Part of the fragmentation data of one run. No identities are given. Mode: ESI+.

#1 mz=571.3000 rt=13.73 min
107.0491:8 133.0648:10 134.0678:4 135.0804:100 136.0837:47 137.0868:5 173.0959:10 174.0993:6 285.1483:9 286.1518:14 287.1540:6 325.1797:6 326.1832:13 327.1862:6

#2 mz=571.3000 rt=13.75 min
135.0738:49 136.0965:24 149.1144:4 159.1592:6 173.1699:5 174.1315:5 191.1758:4 265.1837:27 266.2063:26 267.2640:7 283.2728:11 284.2452:12 285.2337:81 286.2347:91 287.2598:16 325.2784:70 326.2642:100 327.2806:70 328.2942:59 329.2737:14 458.4809:14 459.3709:6 476.4244:6 507.4733:4 511.5006:4 552.4796:6 553.5136:20 554.4323:8

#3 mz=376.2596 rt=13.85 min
213.1532:8 275.7242:5 292.2936:5 293.3261:27 299.3343:6 313.3206:14 315.0080:5 316.3311:8 331.3443:19 332.3259:6 333.2949:8 340.2690:5 341.4006:8 343.3895:5 344.3854:12 358.4382:100 359.3975:36 367.6540:16

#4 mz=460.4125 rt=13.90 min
140.1559:9 321.3505:28 347.4245:6 348.3947:100 349.3152:5 360.0897:4 397.4630:7 403.4394:4 404.3016:19 415.2711:8 442.4018:14 443.4349:10

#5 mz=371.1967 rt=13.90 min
116.9679:25 118.9836:3 149.0599:8 192.1096:4 193.1128:3 195.0359:100 221.1169:13 231.0777:6 249.1469:3 255.1208:3 268.2632:51 268.9498:6 271.1241:18 310.9971:5 315.1368:4 324.1363:3 325.1435:26 329.0084:3 333.2378:5 353.2071:3

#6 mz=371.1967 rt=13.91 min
149.1298:8 195.2279:4 205.1725:10 207.2546:7 208.1960:4 221.2721:16 231.2691:9 233.2540:10 247.2544:10 249.2921:29 250.3050:6 253.3181:4 255.2171:10 259.2899:25 271.2916:23 297.3417:5 299.3686:3 311.2564:5 312.3057:4 315.2297:52 325.2929:100 329.1885:32 333.3754:7 341.3131:7 343.1729:11 353.3178:100 354.4214:28 355.2281:34

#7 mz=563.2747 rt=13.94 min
323.3977:10 337.3665:5 369.4124:7 393.4433:7 430.3658:6 433.4515:7 450.5178:26 451.4519:15 469.5590:6 475.4630:6 486.5315:6 487.5062:10 499.5181:12 503.1971:16 504.2574:9 505.5185:31 507.4605:7 518.3476:59 519.3218:7 527.6387:13 531.4872:12 532.9279:10 533.6451:8 544.5878:11 545.6678:100 546.5699:16 554.3707:63 555.1673:7

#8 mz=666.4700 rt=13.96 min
90.0629:15 121.0648:18 122.0678:8 131.0701:8 133.0859:100 134.0891:30 135.0900:10 147.0807:11 148.0839:5 165.0907:21 166.0947:12 167.1055:6 175.0973:5 177.1120:22 178.1155:9 191.1059:4 192.1102:4 209.1174:6 211.1338:3 233.1901:30 234.1930:21 235.1961:11 259.2042:3 277.2162:42 278.2193:40 279.2224:22 322.2466:4 649.4425:4

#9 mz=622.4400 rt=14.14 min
90.0632:16 121.0649:24 122.0684:9 131.0703:7 133.0860:100 134.0892:34 135.0898:11 147.0805:9 148.0840:6 165.0911:23 166.0945:16 167.0988:6 177.1120:20 178.1159:12 179.1172:4 191.1069:5 209.1168:8 210.1213:6 233.1898:25 234.1930:24 235.1967:13 277.2164:42 278.2194:44 279.2230:34 322.2458:4 323.2469:5 493.2950:6 605.4168:6

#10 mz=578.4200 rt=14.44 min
90.0631:16 106.9518:4 121.0647:26 122.0684:10 133.0860:100 134.0892:34 135.0901:11 147.0805:14 149.0959:6 165.0909:33 166.0944:18 177.1119:27 178.1160:11 191.1051:4 209.1171:12 210.1204:10 233.1902:29 234.1931:27 235.1325:4 235.1967:8 260.2076:4 277.2162:42 278.2195:55 279.2233:27 322.2477:6 448.2592:8 449.2635:7 561.3894:5

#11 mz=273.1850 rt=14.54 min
149.1132:11 203.2202:6 217.2039:12 227.2900:4 245.3077:7 255.2740:100 256.1750:7

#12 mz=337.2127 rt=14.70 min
137.1590:3 177.2007:10 193.1106:7 195.1938:6 251.2799:6 263.2940:6 281.2719:28 309.3024:15 319.3890:100 320.3499:5

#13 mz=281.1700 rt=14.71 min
149.1040:8 150.0645:8 151.0667:13 165.1987:3 205.2353:22 207.1791:100 223.2606:3 225.2328:4 235.2586:4 245.3008:11 264.2512:4

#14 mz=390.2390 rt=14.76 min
223.1519:3 306.3001:100 307.3073:21 362.3752:5

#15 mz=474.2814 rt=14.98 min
170.0746:8 288.3195:4 360.3795:5 361.3658:17 362.3820:9 457.4348:100

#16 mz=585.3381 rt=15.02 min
123.1169:34 159.0652:4 176.0918:5 202.1072:11 216.1229:100 242.1386:5 298.2011:3 324.2171:11 331.1864:4 371.2178:67 397.2332:4 538.3376:3 585.3384:36

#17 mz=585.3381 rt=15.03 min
216.2134:50 298.3316:8 331.3113:4 371.3235:100 372.0211:7 397.3881:3 416.3812:3 453.4459:6 538.5068:11

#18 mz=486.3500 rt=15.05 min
116.1070:100 117.1104:7 123.1169:19 140.1436:3 142.1225:4 198.1849:6 438.3192:4

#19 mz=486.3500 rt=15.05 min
399.4168:100 423.4915:6 438.4877:17 439.5045:8 441.4440:4 467.5145:4 468.4836:8 469.5172:7

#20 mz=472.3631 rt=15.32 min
315.3463:33 316.3243:10 427.4956:100 428.4504:41 429.1446:3

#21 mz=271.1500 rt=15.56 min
93.0701:9 121.0649:100 133.0860:14 147.0805:7 165.0911:34 209.1171:3

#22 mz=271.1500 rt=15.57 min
89.0977:24 121.0957:8 133.0839:26 165.1008:100 177.1534:39 183.1597:14 209.1802:54 227.1999:11 253.2548:8

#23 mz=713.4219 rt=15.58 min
159.0897:4 216.2435:72 298.2896:50 416.3822:13 459.4451:4 499.5077:100 538.5068:6 581.5297:48 695.8303:3 704.4568:4

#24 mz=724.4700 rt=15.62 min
103.0390:100 104.0423:15 121.0648:6 133.0859:5 147.0651:8 147.0804:5 165.0909:6 233.1897:12 234.1931:8 235.1177:3 277.2162:14 278.2194:15

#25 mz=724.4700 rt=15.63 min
175.1400:4 191.1546:8 209.1923:3 233.2692:7 235.1944:29 236.1708:15 255.2650:4 277.3219:28 278.3226:30 279.2313:16 280.2206:8 299.2833:4 300.3080:3 304.3257:4 321.3682:14 322.3495:19 323.3174:10 324.2766:5 367.3708:5 368.3361:4 411.3320:4 412.3805:3 593.5407:9 594.5129:25 595.5068:6 705.7202:8 706.6543:100 707.6259:24

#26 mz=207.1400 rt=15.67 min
107.1087:5 113.8399:4 119.1469:15 133.1292:7 135.1445:10 138.1780:9 149.1587:54 151.0267:100 165.2052:31 165.8560:5 190.2337:19

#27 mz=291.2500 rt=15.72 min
133.0860:12 135.0806:4 149.0598:9 151.0966:22 175.1118:4 179.0705:7 189.0912:13 189.1275:4 191.1067:7 193.0860:11 203.1068:18 203.1427:4 207.1016:11 213.0909:5 215.1429:4 217.1223:5 221.1172:4 245.1902:32 255.1747:6 273.1851:100

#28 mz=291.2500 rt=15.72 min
89.0834:10 133.0726:18 151.1439:86 179.1680:4 245.2815:8 273.2703:100 274.1020:4

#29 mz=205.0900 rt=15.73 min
99.0324:3 109.0636:8 121.9462:4 130.1576:7 145.0496:8 149.1662:100 161.1906:7 169.9094:5 177.0735:8 177.8053:4

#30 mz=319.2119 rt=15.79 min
149.1867:7 179.2333:8 191.1655:3 197.1979:56 207.2257:21 263.2181:100 273.3228:9 287.3294:3 301.2805:46 302.2641:4

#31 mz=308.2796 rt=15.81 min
139.1769:7 150.1858:4 151.1226:3 168.1457:6 180.1814:9 194.1916:6 224.2311:5 234.2578:5 278.2821:3 290.3374:100 292.0297:15

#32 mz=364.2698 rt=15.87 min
263.1520:13 318.6603:10 319.3424:100 346.3687:6

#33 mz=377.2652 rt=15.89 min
193.2216:4 295.3081:4 345.3818:100 346.3268:4 359.4225:23

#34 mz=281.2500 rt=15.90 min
125.0370:10 127.1377:5 137.1052:10 139.1452:9 140.1428:5 141.1720:11 151.1335:15 155.1439:14 167.2041:14 179.2120:20 181.2305:28 185.1661:7 189.2161:10 196.2104:5 206.2620:9 207.2265:35 209.2533:6 222.2161:5 223.2536:52 225.2475:48 235.2537:25 245.2926:100 246.2351:8 264.3243:27

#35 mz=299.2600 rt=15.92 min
187.2213:5 198.2385:4 199.1491:16 215.2365:9 225.1893:12 239.2898:7 241.2547:4 246.2229:3 272.1335:3 281.3502:100 282.3506:63 283.2346:11

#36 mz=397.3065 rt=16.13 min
109.1015:14 135.0805:100 149.0596:64 153.0913:7 163.1110:8 175.8856:8 192.9982:7 207.1391:11 210.0981:7 225.1479:8 260.8624:7 271.1333:12 310.1543:9 337.2043:21 355.2160:10 365.1743:12 368.3515:8

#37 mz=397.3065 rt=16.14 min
135.1249:13 163.0773:3 191.2260:3 197.2452:3 208.2470:38 209.0043:3 239.1765:4 269.3005:6 271.3310:8 283.2947:5 323.3568:7 337.3954:33 339.4122:9 361.6550:11 365.4200:32 379.3859:100 380.4299:10

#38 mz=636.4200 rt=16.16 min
103.0391:100 104.0424:23 105.0432:11 121.0648:8 133.0859:5 147.0652:7 147.0802:4 165.0912:8 166.0943:5 233.1901:10 234.1932:7 235.1962:4 277.2161:14 278.2193:14 279.2227:9

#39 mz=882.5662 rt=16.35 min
216.2326:7 298.3027:24 385.4023:32 416.4213:6 467.5265:45 499.4547:34 581.5610:78 585.5496:21 668.7313:42 699.6711:45 731.7904:33 750.7795:100 795.8934:4 821.7600:5 864.4993:6 865.8457:26

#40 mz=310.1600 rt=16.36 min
138.1784:35 142.0090:28 152.1274:13 163.1270:13 189.0837:16 195.2329:17 196.2369:22 199.1328:22 214.2144:16 238.1379:20 239.2660:32 247.1206:30 253.2645:30 254.2984:12 266.3223:45 278.2717:24 281.7021:20 295.3065:100 296.3699:42

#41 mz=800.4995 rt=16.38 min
235.2942:3 359.4105:4 451.4655:4 487.5291:23 531.4918:14 557.6118:4 575.5060:3 701.1315:10 782.9039:14 783.7173:100 784.4835:4

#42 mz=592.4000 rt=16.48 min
147.0348:5 165.1365:9 166.1000:6 191.1041:9 209.1268:14 210.1436:10 211.1876:6 233.2556:5 235.1615:34 236.1628:23 237.1711:8 253.1328:5 254.1397:5 277.3070:25 278.2798:37 279.2523:27 280.2062:12 281.2039:6 298.2543:5 321.3300:20 322.3319:26 323.3174:18 324.2854:5 461.3680:32 462.3617:100 463.3574:73 574.4850:98 575.5347:90

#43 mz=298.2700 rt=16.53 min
83.0982:4 153.1915:3 154.1361:22 154.9679:3 179.2159:5 200.1220:23 242.2227:5 256.3213:4 280.3174:45 281.3388:100

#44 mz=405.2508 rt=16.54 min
219.1239:3 291.1942:19 303.1816:100 321.1920:10 375.2516:59 405.2477:3

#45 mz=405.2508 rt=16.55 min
303.3231:100 304.0103:11 375.4141:92 376.0736:7

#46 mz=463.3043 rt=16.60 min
370.9186:29 403.4492:4 405.4139:100 406.4610:4 407.4883:3 427.4792:3 444.5391:11 446.3836:34

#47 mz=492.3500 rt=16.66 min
134.1432:4 303.1818:100 319.1012:4 361.1563:5 362.1582:17 363.2739:90 364.2772:44 375.2516:67 379.2673:11 394.3211:7 405.2498:77 417.2206:15 418.2225:77 447.3326:5 474.2841:22

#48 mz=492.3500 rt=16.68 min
363.3726:20 364.3843:7 379.3770:4 380.4196:3 405.3617:100 418.3422:4 436.3560:5 473.5641:3 474.4387:19

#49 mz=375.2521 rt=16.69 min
208.2225:3 217.2640:13 232.2480:8 259.3082:100 260.0634:8 292.3583:34 317.3864:63 318.3544:71 330.4052:8 358.4090:6

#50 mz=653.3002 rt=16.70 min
541.3190:18 579.4088:9 597.4330:100 635.4478:4

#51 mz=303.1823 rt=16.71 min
135.1124:20 135.9999:6 137.1500:11 145.1896:3 149.1224:9 149.8493:4 163.1932:14 175.1638:5 187.1445:5 201.1642:28 203.2489:3 205.1971:7 215.2591:7 219.2019:100 220.2344:39 247.2818:43 257.3216:24 284.3295:9 285.3432:72

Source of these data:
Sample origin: Homo sapiens
Mass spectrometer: LTQ Orbitrap Velos
Time: 24 h
Treatment: mock infection
Method: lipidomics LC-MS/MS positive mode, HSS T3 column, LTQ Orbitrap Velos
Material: primary human airway epithelial cells
Title: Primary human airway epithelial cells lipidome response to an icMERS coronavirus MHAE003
